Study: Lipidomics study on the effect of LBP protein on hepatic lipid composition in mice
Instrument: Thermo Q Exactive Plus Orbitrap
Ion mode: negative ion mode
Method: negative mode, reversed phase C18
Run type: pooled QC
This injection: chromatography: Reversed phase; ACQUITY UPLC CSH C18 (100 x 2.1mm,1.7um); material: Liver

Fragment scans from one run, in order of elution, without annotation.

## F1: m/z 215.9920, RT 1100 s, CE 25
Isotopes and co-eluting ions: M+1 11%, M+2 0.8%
m/z (Th)               Relative intensity [%]
=============================================
125.871                4
144.007                2
157.861                4
215.992                100

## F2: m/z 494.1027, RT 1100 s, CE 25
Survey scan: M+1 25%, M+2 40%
m/z (Th)               Relative intensity [%]
=============================================
76.063                 4
122.896                4
126.904                6
220.851                12
222.849                19
277.957                4
456.129                46
458.127                100
494.103                65

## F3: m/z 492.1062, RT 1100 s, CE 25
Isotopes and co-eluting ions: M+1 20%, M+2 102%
m/z (Th)               Relative intensity [%]
=============================================
154.894                3
220.852                19
224.808                3
247.269                3
456.129                100
458.040                3
492.107                44

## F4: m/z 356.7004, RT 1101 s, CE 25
m/z (Th)               Relative intensity [%]
=============================================
80.027                 3
126.903                80
268.848                3
310.903                8
356.701                100

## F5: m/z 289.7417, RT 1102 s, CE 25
m/z (Th)               Relative intensity [%]
=============================================
162.837                100
177.912                5
289.742                5

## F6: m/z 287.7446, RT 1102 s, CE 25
m/z (Th)               Relative intensity [%]
=============================================
160.840                100
287.743                5

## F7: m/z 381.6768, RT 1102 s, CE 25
m/z (Th)               Relative intensity [%]
=============================================
79.958                 3
126.903                18
227.257                6
254.773                100
254.796                2
323.105                4

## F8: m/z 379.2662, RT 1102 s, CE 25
m/z (Th)               Relative intensity [%]
=============================================
174.954                100
178.195                15
189.058                16
242.942                31
252.776                81
289.069                17
311.169                23
334.249                16

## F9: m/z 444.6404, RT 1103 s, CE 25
m/z (Th)               Relative intensity [%]
=============================================
110.923                2
113.023                3
126.903                100
231.200                2

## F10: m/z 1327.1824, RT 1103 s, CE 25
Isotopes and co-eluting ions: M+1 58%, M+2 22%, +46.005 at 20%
m/z (Th)               Relative intensity [%]
=============================================
151.920                22
223.102                24
394.380                28
607.725                26
758.978                26
860.959                26
885.552                25
914.351                33
1124.942               31
1327.177               100

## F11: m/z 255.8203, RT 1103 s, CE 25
m/z (Th)               Relative intensity [%]
=============================================
219.844                100
255.821                6

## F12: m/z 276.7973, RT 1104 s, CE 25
m/z (Th)               Relative intensity [%]
=============================================
126.903                36
168.037                1
276.797                100

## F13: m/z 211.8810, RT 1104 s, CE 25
m/z (Th)               Relative intensity [%]
=============================================
126.903                100
211.881                22

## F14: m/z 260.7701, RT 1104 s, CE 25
m/z (Th)               Relative intensity [%]
=============================================
79.101                 2
125.095                10
126.903                100
144.892                3
187.095                21
222.839                4
260.770                74

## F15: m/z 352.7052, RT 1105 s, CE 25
m/z (Th)               Relative intensity [%]
=============================================
126.903                76
146.937                3
352.705                100

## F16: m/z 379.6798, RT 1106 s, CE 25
m/z (Th)               Relative intensity [%]
=============================================
126.904                7
174.955                2
252.776                100
299.363                2
379.680                4

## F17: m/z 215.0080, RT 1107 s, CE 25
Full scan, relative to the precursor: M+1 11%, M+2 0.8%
m/z (Th)               Relative intensity [%]
=============================================
214.959                1
214.969                1
215.008                100

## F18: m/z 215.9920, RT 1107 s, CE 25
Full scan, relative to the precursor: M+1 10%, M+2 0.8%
m/z (Th)               Relative intensity [%]
=============================================
125.871                4
144.007                2
157.861                5
172.002                1
215.992                100

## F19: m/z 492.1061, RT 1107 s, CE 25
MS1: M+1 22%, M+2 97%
m/z (Th)               Relative intensity [%]
=============================================
110.938                3
118.908                4
220.852                25
423.729                4
456.129                100
492.107                43

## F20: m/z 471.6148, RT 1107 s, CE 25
m/z (Th)               Relative intensity [%]
=============================================
97.064                 12
113.022                3
126.903                4
159.065                5
215.091                5
229.985                4
233.102                6
255.231                11
344.663                3
344.711                100

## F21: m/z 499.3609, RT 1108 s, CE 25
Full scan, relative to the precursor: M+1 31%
m/z (Th)               Relative intensity [%]
=============================================
125.095                88
126.903                13
187.096                42
243.121                41
255.231                100
261.132                50
367.332                7
461.129                7
487.107                8
499.363                54

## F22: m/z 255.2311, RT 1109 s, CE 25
m/z (Th)               Relative intensity [%]
=============================================
118.088                2
126.903                59
186.927                5
186.999                4
211.132                3
211.168                5
229.772                3
255.231                100

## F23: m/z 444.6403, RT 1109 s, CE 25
m/z (Th)               Relative intensity [%]
=============================================
111.158                1
126.903                48
444.640                100

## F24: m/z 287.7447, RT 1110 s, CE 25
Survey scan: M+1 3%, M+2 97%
m/z (Th)               Relative intensity [%]
=============================================
160.840                100
287.744                4

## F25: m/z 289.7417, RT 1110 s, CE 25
m/z (Th)               Relative intensity [%]
=============================================
162.837                100
177.911                7
289.741                4

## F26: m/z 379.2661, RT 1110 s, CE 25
m/z (Th)               Relative intensity [%]
=============================================
126.903                15
174.954                64
184.862                21
252.776                100

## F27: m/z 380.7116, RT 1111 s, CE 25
m/z (Th)               Relative intensity [%]
=============================================
126.903                100
380.711                56

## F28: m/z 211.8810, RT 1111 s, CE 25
m/z (Th)               Relative intensity [%]
=============================================
126.903                100
211.881                22

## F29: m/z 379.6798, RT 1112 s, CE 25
m/z (Th)               Relative intensity [%]
=============================================
126.903                6
229.741                3
252.776                100
379.680                5

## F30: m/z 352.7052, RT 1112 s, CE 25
m/z (Th)               Relative intensity [%]
=============================================
94.046                 2
110.926                2
126.903                76
146.936                4
197.196                2
211.933                2
334.690                2
352.705                100

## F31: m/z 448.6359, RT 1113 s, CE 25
m/z (Th)               Relative intensity [%]
=============================================
97.959                 6
126.903                100
166.061                5
230.262                5
240.021                5
431.069                5

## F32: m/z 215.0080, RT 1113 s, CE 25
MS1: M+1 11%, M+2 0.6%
m/z (Th)               Relative intensity [%]
=============================================
214.945                1
214.959                1
215.008                100
215.047                1
215.057                1

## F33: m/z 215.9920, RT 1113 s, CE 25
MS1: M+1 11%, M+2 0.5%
m/z (Th)               Relative intensity [%]
=============================================
125.871                4
144.007                2
157.861                4
215.992                100

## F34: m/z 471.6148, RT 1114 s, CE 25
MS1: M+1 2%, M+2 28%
m/z (Th)               Relative intensity [%]
=============================================
97.064                 14
126.903                4
159.066                5
215.091                8
233.101                8
241.807                3
244.159                3
255.231                16
344.711                100
415.050                4

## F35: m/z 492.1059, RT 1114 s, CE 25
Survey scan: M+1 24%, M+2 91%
m/z (Th)               Relative intensity [%]
=============================================
93.906                 3
220.830                4
220.851                17
225.201                3
232.024                4
456.129                100
492.105                45

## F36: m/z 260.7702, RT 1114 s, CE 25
m/z (Th)               Relative intensity [%]
=============================================
75.954                 3
98.876                 3
110.929                3
125.096                13
126.903                100
187.096                34
222.839                4
241.129                3
260.770                75

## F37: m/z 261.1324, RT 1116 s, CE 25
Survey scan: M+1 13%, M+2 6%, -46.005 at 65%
m/z (Th)               Relative intensity [%]
=============================================
125.095                40
126.903                100
176.967                3
187.096                78
222.841                5
261.133                46

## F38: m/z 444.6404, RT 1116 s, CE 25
m/z (Th)               Relative intensity [%]
=============================================
78.664                 1
87.650                 1
98.262                 2
126.903                39
135.003                1
167.144                1
230.724                1
234.713                1
444.640                100

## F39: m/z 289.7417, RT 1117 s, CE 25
m/z (Th)               Relative intensity [%]
=============================================
162.837                100
177.911                4
289.742                4

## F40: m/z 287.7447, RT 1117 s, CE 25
m/z (Th)               Relative intensity [%]
=============================================
160.840                100
287.745                3

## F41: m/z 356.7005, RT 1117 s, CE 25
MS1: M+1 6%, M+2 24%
m/z (Th)               Relative intensity [%]
=============================================
112.900                6
126.903                86
222.848                6
310.903                12
356.700                100

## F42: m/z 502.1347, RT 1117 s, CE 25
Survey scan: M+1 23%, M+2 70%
m/z (Th)               Relative intensity [%]
=============================================
95.082                 5
210.376                6
220.851                23
231.521                6
456.130                100

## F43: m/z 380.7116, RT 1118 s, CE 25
m/z (Th)               Relative intensity [%]
=============================================
126.903                100
380.711                58

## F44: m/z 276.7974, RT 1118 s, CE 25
m/z (Th)               Relative intensity [%]
=============================================
92.926                 1
126.903                37
209.078                1
276.797                100

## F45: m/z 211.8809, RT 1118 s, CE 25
m/z (Th)               Relative intensity [%]
=============================================
126.903                100
211.881                23

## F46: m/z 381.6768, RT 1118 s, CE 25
m/z (Th)               Relative intensity [%]
=============================================
89.860                 3
108.990                3
126.903                18
142.162                3
174.101                3
254.773                100
265.146                4

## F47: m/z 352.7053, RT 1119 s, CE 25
m/z (Th)               Relative intensity [%]
=============================================
124.160                3
126.903                73
146.936                6
158.134                3
168.043                3
218.868                3
229.063                7
352.705                100

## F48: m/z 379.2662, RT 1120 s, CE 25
m/z (Th)               Relative intensity [%]
=============================================
144.891                27
174.954                100
212.713                21
252.774                52

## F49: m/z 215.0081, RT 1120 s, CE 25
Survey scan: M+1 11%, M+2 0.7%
m/z (Th)               Relative intensity [%]
=============================================
214.959                1
215.008                100
215.047                1
215.057                1

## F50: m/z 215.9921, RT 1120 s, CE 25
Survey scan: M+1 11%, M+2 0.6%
m/z (Th)               Relative intensity [%]
=============================================
125.871                4
144.007                2
157.861                4
215.991                100

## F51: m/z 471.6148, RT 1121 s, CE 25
m/z (Th)               Relative intensity [%]
=============================================
97.064                 6
113.023                2
126.904                5
159.065                4
215.092                4
233.101                4
255.231                10
258.290                2
344.661                3
344.711                100

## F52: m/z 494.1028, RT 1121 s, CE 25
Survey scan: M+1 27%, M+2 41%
m/z (Th)               Relative intensity [%]
=============================================
190.059                4
220.851                9
222.848                19
226.199                4
456.130                44
458.126                100
494.101                63

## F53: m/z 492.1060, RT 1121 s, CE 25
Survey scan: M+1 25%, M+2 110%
m/z (Th)               Relative intensity [%]
=============================================
202.841                3
220.851                23
250.773                3
282.952                3
368.834                3
395.235                3
456.129                100
492.105                40

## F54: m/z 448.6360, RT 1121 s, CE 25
m/z (Th)               Relative intensity [%]
=============================================
80.660                 3
103.891                3
124.653                3
126.204                3
126.903                45
139.331                3
229.382                3
301.539                4
356.215                3
448.636                100

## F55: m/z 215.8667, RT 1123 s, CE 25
m/z (Th)               Relative intensity [%]
=============================================
125.871                82
144.007                37
157.861                100

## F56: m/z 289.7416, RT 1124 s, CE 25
m/z (Th)               Relative intensity [%]
=============================================
162.837                100
177.911                4
289.741                4

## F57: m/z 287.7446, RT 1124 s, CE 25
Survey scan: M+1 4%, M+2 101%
m/z (Th)               Relative intensity [%]
=============================================
160.840                100
287.744                5

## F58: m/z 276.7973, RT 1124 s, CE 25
m/z (Th)               Relative intensity [%]
=============================================
92.926                 1
126.903                39
209.078                1
276.797                100

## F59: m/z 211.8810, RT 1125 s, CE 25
m/z (Th)               Relative intensity [%]
=============================================
126.903                100
211.881                23

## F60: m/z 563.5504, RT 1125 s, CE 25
m/z (Th)               Relative intensity [%]
=============================================
103.795                7
107.449                6
126.216                6
146.428                5
227.443                7
230.627                6
280.689                6
295.156                6
436.646                100
